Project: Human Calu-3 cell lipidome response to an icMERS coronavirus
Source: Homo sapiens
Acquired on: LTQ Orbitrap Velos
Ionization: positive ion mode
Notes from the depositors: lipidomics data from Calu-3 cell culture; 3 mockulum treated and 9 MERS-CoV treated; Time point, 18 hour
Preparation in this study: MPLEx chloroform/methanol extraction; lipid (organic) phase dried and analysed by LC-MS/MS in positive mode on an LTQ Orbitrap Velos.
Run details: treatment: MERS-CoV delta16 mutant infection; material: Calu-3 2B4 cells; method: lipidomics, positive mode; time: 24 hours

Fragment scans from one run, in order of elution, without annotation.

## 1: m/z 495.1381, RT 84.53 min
mz	Rel. Int.
259.0642	100
383.1400	15
439.2021	44

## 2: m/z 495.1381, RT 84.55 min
mz	Rel. Int.
259.0034	100
383.1322	6
410.1379	5
413.1809	7
435.2263	12
437.2602	5
439.2148	83
459.3907	3
476.4946	10
477.3699	22
478.4062	4

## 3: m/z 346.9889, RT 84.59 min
mz	Rel. Int.
186.9772	35
205.1144	10
217.1475	11
259.2256	15
262.2003	12
264.9709	32
273.1740	13
287.2072	46
289.1897	36
303.3417	11
305.0739	19
328.3133	16
329.2409	100
330.0884	16

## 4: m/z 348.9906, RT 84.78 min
mz	Rel. Int.
95.0845	22
104.9920	59
123.0802	32
125.9252	16
184.9851	100
211.7776	19
275.0339	16
288.9826	45
291.1554	24
303.1100	16
305.3493	21
331.2352	29

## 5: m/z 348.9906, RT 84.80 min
mz	Rel. Int.
186.9424	14
195.0473	12
263.7988	17
266.9312	38
288.2104	13
289.2041	41
291.1743	36
303.2229	14
304.1782	10
305.2335	19
307.2081	20
321.2812	11
331.2356	100
332.1314	16

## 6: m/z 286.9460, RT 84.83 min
mz	Rel. Int.
104.9919	100
177.0669	12
205.0438	3

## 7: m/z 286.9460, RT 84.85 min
mz	Rel. Int.
104.9203	100
177.0390	7
204.9939	26
213.1188	5
226.1739	5
227.1306	17
227.9951	5
229.0311	25
243.1603	5
245.1474	8
246.0965	7
268.2303	10
269.2463	51
270.1375	6

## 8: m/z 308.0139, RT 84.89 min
mz	Rel. Int.
177.9267	28
224.1142	13
237.2234	11
247.2220	12
248.1221	35
249.2416	16
250.1348	10
252.2369	11
265.2160	12
266.2624	16
267.0278	61
289.3212	47
290.2697	100
291.3257	63

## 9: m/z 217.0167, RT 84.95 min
mz	Rel. Int.
59.0709	11
111.0285	4
115.0384	7
155.0286	31
156.0576	4
157.0566	100
158.0026	6
159.1911	3
173.1585	31
175.0539	13
197.9882	5
199.0720	36
199.9282	8

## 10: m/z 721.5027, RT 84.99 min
mz	Rel. Int.
184.1125	25
469.5190	22
636.3261	24
637.3630	26
639.4763	43
661.4299	100
662.5783	36
663.5266	21
664.5204	19
685.6771	22
686.6504	20
702.8257	69
703.6933	99
704.6108	36

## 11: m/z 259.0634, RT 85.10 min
mz	Rel. Int.
123.0824	9
156.9086	42
175.1155	10
177.1084	15
185.1226	10
189.1406	12
198.1980	10
199.1782	23
216.1338	10
217.0158	100
231.2209	12
240.1746	14
241.1304	73
242.2853	26

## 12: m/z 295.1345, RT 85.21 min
mz	Rel. Int.
137.0949	22
138.0000	39
149.1332	29
178.9719	33
179.0262	100
207.0990	43
213.0109	22
221.1147	24
235.1291	24
237.0573	28
237.1083	40
277.1418	38
277.2088	43
277.2408	20
